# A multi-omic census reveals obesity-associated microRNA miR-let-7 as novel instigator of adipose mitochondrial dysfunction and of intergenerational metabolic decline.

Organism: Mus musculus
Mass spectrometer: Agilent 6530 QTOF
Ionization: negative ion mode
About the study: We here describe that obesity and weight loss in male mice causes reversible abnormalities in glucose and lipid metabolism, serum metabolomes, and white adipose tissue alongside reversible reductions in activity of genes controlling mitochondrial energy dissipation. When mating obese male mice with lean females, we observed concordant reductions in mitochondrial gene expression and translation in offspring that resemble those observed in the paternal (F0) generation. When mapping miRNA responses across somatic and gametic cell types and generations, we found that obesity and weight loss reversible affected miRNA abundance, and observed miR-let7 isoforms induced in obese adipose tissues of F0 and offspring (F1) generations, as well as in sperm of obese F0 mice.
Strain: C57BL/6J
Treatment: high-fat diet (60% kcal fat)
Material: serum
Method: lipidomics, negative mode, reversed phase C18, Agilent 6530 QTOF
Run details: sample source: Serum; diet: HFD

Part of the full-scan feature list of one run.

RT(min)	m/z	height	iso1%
3.66	417.318	1.1e3	-
3.66	539.005	1.1e3	-
3.68	403.125	1.2e3	-
3.69	305.223	2.1e3	-
3.69	197.052	1.9e3	-
3.69	333.283	1.7e3	-
3.69	224.027	2.5e3	-
3.69	353.204	2.5e3	-
3.69	101.003	1.9e3	-
3.69	677.434	1.7e3	60
3.69	333.281	1.7e3	-
3.69	181.073	1.4e3	-
3.69	851.266	1.3e3	-
3.70	605.260	3.2e3	45
3.70	687.264	3.0e3	35
3.70	669.462	1.7e3	60
3.70	335.038	1.2e3	-
3.70	477.280	1.2e3	-
3.71	381.242	3.0e3	27
3.71	501.243	2.2e3	-
3.71	395.282	2.2e3	-
3.71	835.527	2.2e3	41
3.71	769.265	2.1e3	31
3.71	515.260	1.6e3	-
3.71	379.255	1.4e3	-
3.71	917.535	1.4e3	-
3.71	583.249	1.2e3	-
3.71	507.285	1.1e3	-
3.71	911.517	1.1e3	70
3.72	600.467	3.0e3	39
3.72	669.455	2.1e3	48
3.72	775.282	1.7e3	-
3.72	253.033	1.5e3	-
3.72	155.006	1.5e3	-
3.72	283.037	1.4e3	-
3.72	545.245	1.1e3	-
3.72	378.101	1.1e3	-
3.73	351.254	2.6e3	-
3.73	693.281	2.5e3	37
3.73	277.186	1.8e3	-
3.73	612.467	1.6e3	45
3.73	463.245	1.6e3	-
3.73	179.057	1.6e3	-
3.73	341.225	1.5e3	-
3.73	423.145	1.4e3	-
3.73	383.317	1.3e3	-
3.73	659.419	1.1e3	54
3.74	305.219	1.9e3	-
3.74	533.310	1.8e3	34
3.74	389.293	2.4e3	-
3.74	311.175	1.3e3	-
3.74	1259.741	1.1e3	-
3.75	209.007	1.6e3	-
3.75	325.186	1.4e3	-
3.76	101.006	2.0e3	-
3.76	371.307	1.5e3	-
3.77	583.404	1.6e3	37
3.77	227.129	1.5e3	-
3.78	738.508	1.9e3	-
3.78	227.132	1.8e3	-
3.78	397.228	1.4e3	-
3.78	1026.522	1.2e3	-
3.79	855.505	1.1e3	-
3.79	101.936	1.7e3	-
3.79	146.976	1.4e3	-
3.79	645.507	1.4e3	-
3.80	786.509	1.3e3	57
3.80	792.581	1.2e3	61
3.81	778.516	2.7e3	59
3.81	1005.542	2.5e3	41
3.81	762.509	2.4e3	-
3.81	983.011	1.1e3	-
3.83	155.002	1.4e3	-
3.84	456.998	1.6e3	-
3.84	138.023	1.5e3	-
3.84	555.290	1.3e3	-
3.85	473.287	3.4e3	28
3.85	389.299	2.3e3	-
3.85	203.030	1.3e3	-
3.85	673.453	1.2e3	-
3.86	223.143	1.4e3	-
3.88	555.293	1.2e3	-
3.88	155.006	1.3e3	-
3.89	685.393	1.5e3	-
3.90	657.361	1.6e3	-
3.90	703.004	1.3e3	-
3.90	817.505	1.3e3	73
3.90	841.502	1.1e3	61
3.91	714.505	3.0e3	54
3.91	1428.818	1.3e3	87
3.92	305.218	1.6e3	-
3.93	865.506	1.5e3	-
3.93	738.508	3.3e3	-
3.93	633.036	1.8e3	-
3.93	775.559	1.6e3	-
3.93	763.512	1.3e3	-
3.93	1097.693	1.3e3	-
3.93	226.981	1.1e3	-
3.93	253.036	1.1e3	-
3.94	359.297	1.8e3	31
3.94	219.008	1.1e3	-
3.95	545.017	3.2e3	-
3.95	297.282	1.9e3	-
3.95	225.011	1.6e3	-
3.95	397.229	1.6e3	-
3.95	159.080	1.2e3	-
3.95	539.004	1.1e3	-
3.96	874.588	3.3e3	50
3.96	551.034	2.7e3	28
3.97	130.947	1.9e3	-
3.98	455.014	1.3e3	-
3.98	300.014	1.3e3	-
3.98	155.003	1.4e3	-
3.99	225.005	2.0e3	-
3.99	830.502	1.1e3	-
4.00	815.554	1.7e3	45
4.01	1398.812	1.1e3	81
4.02	359.000	1.5e3	-
4.02	901.547	1.4e3	63
4.03	373.013	2.0e3	-
4.03	655.424	1.9e3	62
4.03	113.074	3.2e3	-
4.03	763.555	1.8e3	-
4.03	761.556	1.4e3	-
4.03	155.033	1.1e3	-
4.04	197.965	2.3e3	-
4.04	626.484	1.4e3	-
4.06	666.472	3.3e3	40
4.06	101.005	2.1e3	-
4.07	997.525	1.5e3	73
4.07	789.529	1.2e3	-
4.08	441.256	1.3e3	-
4.09	1006.556	1.6e3	65
4.10	335.296	2.3e3	32
4.10	788.523	2.1e3	-
4.10	1080.685	1.7e3	-
4.10	746.509	1.2e3	-
4.10	335.222	1.1e3	-
4.11	423.329	2.7e3	40
4.11	403.127	1.1e3	-
4.12	1079.682	2.6e3	-
4.12	1225.742	2.5e3	79
4.12	1103.526	2.0e3	69
4.12	397.334	1.8e3	-
4.12	894.585	1.6e3	61
4.12	1185.531	1.4e3	63
4.12	972.587	1.2e3	59
4.12	1015.509	1.2e3	74
4.13	1021.526	3.3e3	55
4.13	918.613	3.2e3	53
4.13	174.005	2.8e3	-
4.13	1119.494	1.5e3	75
4.13	1037.491	1.4e3	78
4.13	963.521	1.2e3	-
4.13	134.049	1.2e3	-
4.14	421.159	3.1e3	-
4.14	171.101	1.4e3	-
4.14	146.977	1.2e3	-
4.15	253.033	1.4e3	-
4.15	325.183	1.1e3	-
4.16	225.010	2.1e3	-
4.17	718.544	1.8e3	-
4.17	684.487	1.5e3	-
4.17	283.040	1.4e3	-
4.17	277.186	2.1e3	-
4.17	819.520	1.9e3	-
4.17	269.090	1.5e3	-
4.17	999.560	1.3e3	56
4.17	212.103	1.2e3	-
4.18	685.524	1.8e3	-
4.18	1005.573	1.7e3	-
4.18	423.148	1.6e3	-
4.18	155.004	1.5e3	-
4.19	923.574	3.3e3	55
4.19	941.540	3.1e3	54
4.19	475.213	1.6e3	-
4.19	171.098	1.6e3	-
4.19	441.254	1.4e3	-
4.19	716.523	1.2e3	57
4.19	1087.577	1.1e3	65
4.20	917.553	1.7e3	-
4.20	375.182	1.5e3	-
4.20	285.183	1.4e3	-
4.20	918.588	1.2e3	-
4.20	363.252	1.2e3	-
4.21	461.365	2.9e3	-
4.21	887.617	2.9e3	57
4.21	158.939	1.2e3	-
4.21	735.530	1.1e3	57
4.22	462.370	1.7e3	47
4.22	300.012	1.5e3	-
4.22	1001.605	1.2e3	-
4.22	422.138	2.4e3	-
4.22	401.137	1.8e3	-
4.22	269.095	1.5e3	-
4.23	172.032	1.2e3	-
4.24	113.074	3.0e3	-
4.24	441.258	1.3e3	-
4.24	482.154	1.3e3	-
4.25	907.537	2.0e3	60
4.26	319.233	1.2e3	-
4.27	430.159	1.8e3	-
4.27	375.178	1.3e3	-
4.27	1129.541	1.1e3	-
4.27	297.273	1.1e3	-
4.27	378.101	1.1e3	-
4.27	466.312	2.3e3	-
4.27	197.054	1.8e3	-
4.27	1047.543	1.5e3	64
4.27	467.309	1.2e3	-
4.27	325.182	1.2e3	-
4.27	827.516	1.1e3	43
4.28	712.538	2.0e3	50
4.28	223.143	1.4e3	-
4.29	829.567	3.0e3	61
4.29	911.570	1.5e3	67
4.29	993.576	1.2e3	55
4.30	779.590	2.1e3	52
4.30	712.534	1.8e3	56
4.31	777.576	3.2e3	-
4.31	335.040	1.6e3	-
4.31	495.367	1.5e3	-
4.32	101.005	2.3e3	-
4.32	217.124	1.9e3	-
4.32	847.537	2.3e3	62
4.32	417.040	1.1e3	-
4.33	225.007	2.5e3	-
4.33	233.031	1.8e3	-
4.33	283.036	1.5e3	-
4.33	203.031	1.4e3	-
4.34	878.618	2.3e3	49
4.34	778.578	1.8e3	-
4.34	358.999	1.5e3	-
4.35	589.453	2.2e3	50
4.35	628.498	1.7e3	47
4.35	730.548	1.1e3	-
4.36	373.013	2.0e3	-
4.36	709.021	1.6e3	-
4.37	1022.657	1.2e3	79
4.37	335.037	1.5e3	-
4.37	917.542	1.5e3	72
4.37	417.036	1.3e3	-
4.38	377.097	1.1e3	-
4.39	843.557	1.1e3	-
4.40	499.174	3.2e3	-
4.40	627.019	2.5e3	-
4.40	785.580	2.3e3	-
4.40	197.052	2.2e3	-
4.40	736.516	1.5e3	55
4.41	403.128	1.2e3	-
4.41	953.535	1.2e3	58
4.41	721.503	1.1e3	-
4.42	455.014	1.1e3	-
4.43	121.034	1.9e3	-
4.43	773.537	1.7e3	47
4.44	766.539	3.3e3	58
4.44	771.528	3.1e3	46
4.44	791.547	1.7e3	65
4.44	786.581	1.4e3	-
4.45	461.365	2.7e3	40
4.45	393.299	2.1e3	-
4.45	223.145	1.3e3	-
4.46	874.583	2.1e3	60
4.46	633.036	1.6e3	-
4.46	892.548	1.4e3	-
4.46	482.157	1.1e3	-
4.46	321.003	1.1e3	-
4.47	792.860	1.1e3	-
4.48	790.545	2.1e3	-
4.48	423.149	1.4e3	-
4.48	285.182	1.4e3	-
4.49	712.919	2.1e3	91
4.49	454.117	1.3e3	-
4.49	269.092	1.1e3	-
4.50	1065.704	1.9e3	70
4.50	870.556	1.5e3	-
4.51	253.032	1.5e3	-
4.51	869.554	1.2e3	-
4.51	810.536	1.2e3	-
4.51	913.584	2.1e3	72
4.51	388.032	1.5e3	-
4.52	291.011	2.7e3	-
4.52	306.029	2.3e3	-
4.52	223.142	1.6e3	-
4.52	335.220	1.2e3	-
4.52	319.234	1.1e3	-
4.52	897.553	1.1e3	-
4.53	181.073	2.0e3	-
4.53	696.542	2.0e3	-
4.53	209.007	1.5e3	-
4.54	239.098	3.4e3	-
4.54	389.293	2.2e3	32
4.54	151.002	1.8e3	-
4.54	837.549	1.6e3	-
4.54	419.316	1.5e3	-
4.54	195.088	1.3e3	-
4.55	224.032	2.3e3	-
4.56	341.113	3.2e3	-
4.56	1083.577	2.1e3	64
4.56	1089.593	1.9e3	69
4.56	283.036	1.8e3	-
4.56	543.445	1.3e3	-
4.56	1171.594	1.2e3	72
4.56	737.537	3.3e3	62
4.56	1001.573	2.9e3	59
4.56	375.182	2.0e3	-
4.56	340.127	1.9e3	-
4.56	172.033	1.4e3	-
4.56	1165.577	1.3e3	77
4.56	819.542	1.2e3	69
4.56	642.493	1.1e3	-
4.56	697.541	1.1e3	-
4.57	1452.855	2.8e3	92
4.57	179.059	2.0e3	-
4.57	1647.989	1.8e3	33
4.57	756.561	1.8e3	-
4.57	1464.146	1.7e3	95
4.57	821.597	1.7e3	-
4.57	401.138	1.7e3	-
4.57	171.097	1.6e3	-
4.57	352.216	1.5e3	-
4.57	292.023	1.2e3	-
4.57	520.913	1.1e3	-
4.57	297.087	1.1e3	-
4.58	400.148	3.4e3	-
4.58	860.602	2.6e3	-
4.59	1025.555	2.0e3	-
4.59	983.014	1.6e3	-
4.60	774.545	1.8e3	-
4.60	269.091	1.4e3	-
4.60	411.349	1.3e3	-
4.61	744.563	3.3e3	51
4.61	684.542	2.7e3	52
4.61	555.441	1.2e3	-
4.61	798.539	2.4e3	69
4.61	776.586	2.1e3	53
4.61	481.394	1.4e3	-
4.62	1588.114	2.1e3	92
4.62	720.521	1.3e3	-
4.63	1021.526	1.7e3	-
4.63	888.151	1.7e3	-
4.64	831.566	3.0e3	-
4.64	1044.543	2.5e3	37
4.65	779.562	2.3e3	57
4.65	985.505	1.1e3	-
4.66	1066.525	2.1e3	50
4.66	1603.119	1.2e3	100
4.66	913.557	1.2e3	-
4.66	970.554	2.8e3	-
4.66	1051.561	2.1e3	37
4.66	983.523	1.9e3	64
4.66	217.121	1.6e3	-
4.67	754.543	1.6e3	56
4.67	844.576	1.2e3	-
4.67	832.567	1.2e3	-
4.67	292.025	1.1e3	-
4.68	1148.529	1.8e3	-
4.68	991.553	1.1e3	-
4.69	806.598	2.6e3	52
4.69	997.567	1.6e3	62
4.69	874.545	1.5e3	74
4.69	455.110	1.4e3	-
4.69	765.554	1.2e3	-
4.70	997.558	1.5e3	63
4.70	1229.526	1.2e3	68
4.70	1147.524	3.0e3	-
4.70	653.515	2.0e3	53
4.70	417.334	1.3e3	-
4.70	288.022	1.2e3	-
4.70	810.537	1.1e3	50
4.71	764.548	1.9e3	-
4.72	559.471	2.8e3	-
4.72	269.248	2.1e3	-
4.72	1213.560	1.6e3	69
4.72	715.769	1.2e3	-
4.73	454.121	2.3e3	-
4.73	1453.857	1.7e3	-
4.73	426.369	1.1e3	-
4.73	1002.561	1.1e3	-
4.74	499.173	2.4e3	-
4.74	978.572	1.9e3	59
4.74	411.356	1.1e3	-
4.75	719.549	1.3e3	-
4.75	560.474	1.3e3	-
4.75	856.574	2.7e3	54
4.75	944.555	2.0e3	-
4.76	174.006	2.7e3	-
4.76	746.575	2.3e3	-
4.76	529.303	1.6e3	-
4.76	858.584	1.3e3	58
4.76	873.555	1.2e3	-
4.76	254.223	1.2e3	-
4.76	769.548	1.1e3	-
4.76	521.383	1.1e3	-
4.77	113.991	2.1e3	-
4.77	539.374	1.9e3	-
4.77	421.216	1.7e3	-
4.77	215.040	1.7e3	-
4.77	202.073	1.4e3	-
4.77	564.359	1.1e3	-
